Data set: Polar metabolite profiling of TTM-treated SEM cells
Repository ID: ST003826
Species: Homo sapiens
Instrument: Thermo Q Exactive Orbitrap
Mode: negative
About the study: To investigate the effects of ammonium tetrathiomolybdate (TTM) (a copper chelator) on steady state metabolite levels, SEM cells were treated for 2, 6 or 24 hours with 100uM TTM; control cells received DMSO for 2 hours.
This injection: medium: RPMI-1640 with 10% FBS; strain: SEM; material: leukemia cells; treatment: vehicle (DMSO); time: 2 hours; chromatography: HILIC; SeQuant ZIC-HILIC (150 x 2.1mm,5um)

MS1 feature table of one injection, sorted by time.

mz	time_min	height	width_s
165.996	6.65	1.6e6	13
291.035	6.65	1.4e6	17
439.036	6.65	9.7e5	13
395.062	6.65	9.4e5	10
245.029	6.65	9.4e5	7
409.079	6.65	8.8e5	12
433.079	6.65	7.4e5	12
479.084	6.65	6.5e5	15
318.054	6.65	6.0e5	14
333.046	6.65	5.6e5	21
183.041	6.65	5.3e5	8
73.029	6.65	5.2e5	21
246.066	6.65	5.0e5	5
141.030	6.65	5.0e5	13
292.010	6.65	4.9e5	10
598.991	6.65	4.8e5	10
232.046	6.65	4.7e5	12
256.046	6.65	4.6e5	43
285.024	6.65	3.6e5	7
393.084	6.65	3.4e5	42
141.019	6.65	3.3e5	9
365.090	6.65	3.1e5	14
378.072	6.65	3.0e5	8
201.040	6.67	3.2e6	15
329.051	6.67	1.5e6	16
261.042	6.67	1.5e6	13
463.089	6.67	1.1e6	12
217.052	6.67	9.8e5	8
228.051	6.67	8.2e5	43
320.067	6.67	7.3e5	10
403.088	6.67	7.0e5	24
187.042	6.67	6.8e5	6
381.085	6.67	6.5e5	14
116.035	6.67	5.8e5	16
316.067	6.67	5.6e5	12
102.019	6.67	5.0e5	9
451.089	6.67	4.6e5	18
405.067	6.67	4.4e5	45
261.025	6.67	4.2e5	17
241.035	6.67	4.1e5	9
378.084	6.67	3.7e5	5
181.014	6.67	2.9e5	18
394.986	6.69	2.8e6	14
397.025	6.69	6.9e5	36
185.045	6.69	5.0e5	44
109.029	6.69	2.8e5	12
162.040	6.71	2.7e6	20
379.069	6.71	1.2e6	15
289.037	6.71	1.0e6	10
227.201	6.71	4.8e5	14
137.024	6.71	3.9e5	10
323.040	6.71	3.7e5	8
210.040	6.71	2.6e5	20
236.077	6.71	2.5e5	25
203.036	6.73	3.4e6	12
202.040	6.73	1.0e6	6
362.041	6.73	5.3e5	17
834.901	6.73	4.8e5	20
170.046	6.73	4.2e5	20
148.994	6.73	4.1e5	31
95.014	6.73	3.9e5	27
130.087	6.73	3.7e5	37
361.041	6.73	3.6e5	10
417.083	6.73	3.3e5	13
167.035	6.73	3.2e5	44
118.004	6.73	3.1e5	38
418.067	6.73	2.9e5	9
375.074	6.73	2.9e5	15
253.035	6.73	2.6e5	9
187.024	6.75	2.7e6	21
556.981	6.75	1.9e6	15
203.019	6.75	1.8e6	15
249.061	6.75	1.2e6	40
172.029	6.75	1.1e6	9
156.030	6.75	8.1e5	17
183.029	6.75	6.5e5	45
139.003	6.75	4.3e5	21
357.046	6.75	4.1e5	37
387.038	6.75	4.0e5	12
301.037	6.75	3.7e5	17
169.025	6.75	3.5e5	7
395.046	6.75	3.0e5	6
259.026	6.75	3.0e5	7
419.063	6.77	1.1e6	18
389.053	6.77	5.3e5	21
106.041	6.77	3.5e5	12
270.101	6.77	3.4e5	12
376.057	6.79	7.5e5	12
554.983	6.79	4.6e5	9
143.071	6.79	4.3e5	20
334.030	6.79	3.8e5	15
127.040	6.79	3.6e5	35
154.981	6.79	3.4e5	16
527.005	6.79	3.0e5	12
198.040	6.81	1.1e6	28
246.030	6.81	1.1e6	22
387.820	6.81	9.4e5	15
191.056	6.81	6.1e5	36
389.819	6.81	4.8e5	14
397.062	6.81	4.5e5	10
245.066	6.81	3.8e5	43
172.991	6.81	3.7e5	7
157.087	6.81	3.3e5	40
447.058	6.81	2.7e5	8
431.082	6.81	2.4e5	7
303.052	6.81	2.3e5	10
377.053	6.82	2.7e6	14
349.058	6.82	2.0e6	20
155.046	6.82	2.0e6	25
463.053	6.82	1.5e6	15
126.905	6.82	1.3e6	13
101.061	6.82	1.0e6	45
433.043	6.82	9.7e5	20
437.074	6.82	7.7e5	34
283.264	6.82	7.2e5	24
401.053	6.82	6.8e5	13
379.978	6.82	5.9e5	47
355.051	6.82	4.6e5	17
243.050	6.82	4.6e5	45
462.056	6.82	4.4e5	13
525.008	6.82	3.7e5	14
333.027	6.84	2.8e6	15
323.025	6.84	2.6e6	10
330.015	6.84	2.4e6	10
363.037	6.84	2.2e6	18
71.014	6.84	1.9e6	15
361.057	6.84	1.6e6	14
171.066	6.84	1.4e6	21
244.014	6.84	1.3e6	10
347.042	6.84	1.2e6	19
319.047	6.84	1.1e6	32
332.030	6.84	9.4e5	14
132.030	6.84	8.4e5	12
304.048	6.84	8.1e5	12
192.981	6.84	5.9e5	5
304.035	6.84	5.3e5	20
348.062	6.84	4.7e5	20
115.003	6.84	4.6e5	39
241.035	6.84	4.6e5	28
332.043	6.84	4.5e5	10
417.048	6.84	4.3e5	10
134.046	6.84	4.2e5	16
231.031	6.84	3.8e5	14
197.045	6.84	3.7e5	23
317.031	6.84	3.6e5	22
431.063	6.84	3.4e5	20
346.046	6.84	3.2e5	9
128.010	6.84	2.6e5	21
421.098	6.84	2.6e5	8
398.093	6.84	2.4e5	12
276.053	6.86	2.5e6	10
354.067	6.86	1.4e6	10
393.095	6.86	5.4e5	9
240.051	6.86	4.5e5	55
280.103	6.86	4.4e5	19
380.985	6.86	4.4e5	44
394.080	6.86	4.2e5	10
158.046	6.86	4.1e5	34
408.095	6.86	2.9e5	10
275.056	6.88	9.5e5	9
161.002	6.88	3.2e5	7
178.982	6.88	2.3e5	16
390.084	6.88	2.1e5	8
305.032	6.90	2.6e6	20
122.085	6.90	2.2e6	15
116.071	6.90	1.9e6	14
205.035	6.90	1.5e6	47
309.082	6.90	1.5e6	23
364.069	6.90	1.0e6	16
144.030	6.90	9.9e5	21
380.100	6.90	7.4e5	15
409.062	6.90	6.7e5	15
505.063	6.90	5.7e5	16
350.090	6.90	4.9e5	25
127.076	6.90	4.5e5	27
439.073	6.90	4.0e5	21
594.961	6.90	4.0e5	20
110.024	6.90	3.7e5	37
169.098	6.90	3.6e5	30
376.069	6.90	3.5e5	16
432.046	6.90	3.5e5	9
451.073	6.90	2.4e5	21
410.959	6.90	2.2e5	12
270.073	6.92	1.9e6	16
240.062	6.92	6.1e5	25
392.100	6.92	3.5e5	8
335.089	6.92	3.1e5	10
320.079	6.92	3.1e5	24
331.047	6.92	2.9e5	21
218.038	6.92	2.6e5	15
189.040	6.94	1.6e6	30
361.022	6.94	9.5e5	14
296.475	6.94	4.8e5	30
270.061	6.94	4.2e5	82
244.046	6.94	3.1e5	21
330.083	6.94	3.0e5	24
464.085	6.94	2.4e5	10
254.066	6.96	5.1e5	23
441.088	6.96	4.6e5	23
239.019	6.96	4.0e5	39
86.025	6.96	3.7e5	30
200.997	6.96	2.4e5	9
131.035	6.98	2.1e6	20
161.045	6.98	9.2e5	21
168.030	6.98	8.1e5	51
365.009	6.98	4.3e5	18
112.040	6.98	4.2e5	39
186.040	6.98	3.9e5	31
308.070	6.98	3.7e5	30
170.009	6.98	2.3e5	6
359.062	7.00	3.0e6	27
336.074	7.00	1.3e6	20
221.066	7.00	1.2e6	23
313.020	7.00	8.4e5	21
335.078	7.00	7.1e5	25
85.029	7.00	5.5e5	35
363.074	7.00	4.5e5	44
273.025	7.00	3.7e5	25
290.068	7.00	3.4e5	24
255.050	7.00	3.3e5	7
321.018	7.00	3.2e5	7
248.049	7.00	3.1e5	15
88.988	7.00	2.8e5	32
365.089	7.00	2.4e5	17
297.882	7.00	2.3e5	16
227.056	7.00	2.3e5	9
285.061	7.00	2.2e5	22
289.056	7.02	2.4e6	38
593.958	7.02	1.3e6	24
347.062	7.02	1.1e6	24
237.124	7.02	5.9e5	81
392.063	7.02	3.4e5	8
293.087	7.02	3.4e5	25
275.076	7.02	3.1e5	18
123.902	7.02	2.8e5	35
184.061	7.02	2.6e5	16
305.087	7.02	2.3e5	14
335.042	7.04	1.3e6	23
324.065	7.04	7.7e5	17
343.067	7.04	6.4e5	18
272.041	7.04	5.4e5	17
391.052	7.04	4.6e5	16
302.087	7.04	3.8e5	22
433.098	7.04	3.8e5	25
213.051	7.04	3.5e5	28
175.013	7.04	3.1e5	23
160.061	7.04	2.8e5	16
443.104	7.04	2.4e5	7
403.068	7.04	2.3e5	16
411.077	7.04	2.1e5	15
171.041	7.06	3.5e6	20
377.072	7.06	9.6e5	40
253.035	7.06	3.9e5	21
232.082	7.06	3.1e5	15
302.051	7.06	3.0e5	21
371.062	7.06	2.7e5	18
358.077	7.06	2.7e5	23
223.024	7.06	2.7e5	12
227.201	7.06	2.5e5	13
172.061	7.06	2.3e5	22
177.040	7.08	3.2e6	49
152.995	7.08	1.7e6	14
115.040	7.08	7.8e5	74
262.064	7.08	4.7e5	25
304.067	7.08	4.4e5	37
345.082	7.08	3.3e5	21
346.078	7.08	3.3e5	17
342.083	7.08	2.8e5	22
428.932	7.08	2.5e5	7
236.049	7.08	2.4e5	13
351.073	7.09	1.3e6	24
293.175	7.09	1.2e6	98
363.056	7.09	9.7e5	18
363.093	7.09	9.0e5	25
221.030	7.09	8.7e5	22
174.040	7.09	6.3e5	39
257.030	7.09	6.2e5	23
227.067	7.09	5.6e5	27
290.032	7.09	5.1e5	13
142.051	7.09	5.0e5	32
202.072	7.09	4.9e5	44
360.064	7.09	4.6e5	36
286.056	7.09	3.6e5	46
372.970	7.09	3.1e5	10
197.009	7.09	2.9e5	15
169.050	7.09	2.9e5	14
397.098	7.09	2.8e5	24
195.030	7.09	2.8e5	16
151.040	7.09	2.7e5	27
413.120	7.09	2.6e5	17
215.019	7.11	3.1e6	14
307.066	7.11	2.9e6	28
277.056	7.11	1.7e6	38
286.919	7.11	1.5e6	24
271.045	7.11	1.3e6	18
333.082	7.11	1.1e6	43
139.999	7.11	1.0e6	20
458.901	7.11	8.8e5	22
299.040	7.11	8.7e5	22
214.035	7.11	7.1e5	27
445.098	7.11	6.9e5	14
139.040	7.11	6.6e5	25
288.917	7.11	6.3e5	35
137.024	7.11	5.6e5	36
334.077	7.11	5.3e5	21
187.097	7.11	5.0e5	17
124.040	7.11	4.9e5	44
343.030	7.11	4.8e5	12
460.899	7.11	4.6e5	24
373.078	7.11	4.5e5	27
332.062	7.11	4.5e5	24
350.078	7.11	4.2e5	39
126.019	7.11	4.1e5	50
345.046	7.11	3.9e5	43
248.077	7.11	3.9e5	33
262.056	7.11	3.8e5	25
216.051	7.11	3.8e5	42
328.067	7.11	3.6e5	20
315.035	7.11	3.6e5	18
211.024	7.11	3.5e5	37
453.088	7.11	3.4e5	18
153.038	7.11	3.3e5	21
196.025	7.11	3.2e5	27
401.072	7.11	3.1e5	12
409.079	7.11	3.1e5	8
405.084	7.11	3.0e5	13
283.045	7.11	2.9e5	21
284.077	7.11	2.9e5	14
226.035	7.11	2.8e5	13
393.104	7.11	2.7e5	17
170.046	7.11	2.7e5	21
267.061	7.11	2.5e5	18
302.059	7.11	2.4e5	12
157.014	7.11	2.1e5	12
331.067	7.13	2.2e6	17
175.024	7.13	1.6e6	22
120.070	7.13	1.4e6	15
361.077	7.13	1.4e6	22
155.035	7.13	7.2e5	23
243.014	7.13	6.4e5	14
165.019	7.13	5.9e5	68
245.038	7.13	5.8e5	29
279.072	7.13	5.3e5	23
375.056	7.13	4.4e5	23
318.082	7.13	4.0e5	29
388.088	7.13	3.3e5	9
475.002	7.13	3.1e5	13
218.067	7.13	3.0e5	17
172.044	7.13	3.0e5	18
288.043	7.13	2.6e5	14
160.025	7.13	2.0e5	13
247.045	7.15	2.9e6	32
229.035	7.15	1.5e6	21
171.030	7.15	1.3e6	27
153.019	7.15	5.6e5	47
246.061	7.15	5.5e5	29
141.019	7.15	5.4e5	31
303.035	7.15	5.1e5	18
276.072	7.15	5.0e5	35
201.051	7.15	4.9e5	20
156.078	7.15	4.4e5	17
109.029	7.15	3.4e5	22
135.945	7.15	3.3e5	39
435.077	7.15	3.2e5	17
225.040	7.15	3.1e5	25
295.885	7.15	2.7e5	21
327.056	7.15	2.7e5	12
390.104	7.15	2.7e5	13
269.077	7.15	2.2e5	16
257.077	7.15	2.2e5	7
239.140	7.15	2.1e5	8
248.973	7.15	2.1e5	8
213.040	7.17	3.1e6	10
349.077	7.17	2.0e6	22
237.061	7.17	1.9e6	27
125.024	7.17	1.3e6	16
269.030	7.17	1.3e6	45
303.072	7.17	1.2e6	50
220.046	7.17	1.1e6	20
113.024	7.17	7.6e5	17
140.035	7.17	4.8e5	48
285.025	7.17	4.1e5	16
261.025	7.17	3.9e5	23
379.088	7.17	3.9e5	43
133.014	7.17	3.8e5	28
251.077	7.17	3.6e5	12
212.056	7.17	3.5e5	36
263.077	7.17	3.3e5	24
153.030	7.17	3.1e5	16
95.014	7.17	3.0e5	7
298.056	7.17	3.0e5	14
417.067	7.17	2.9e5	8
173.045	7.17	2.9e5	31
383.110	7.17	2.5e5	20
407.083	7.17	2.5e5	14
475.108	7.17	2.4e5	9
317.088	7.17	2.3e5	10
289.028	7.19	2.9e6	16
166.054	7.19	1.9e6	82
143.035	7.19	8.8e5	20
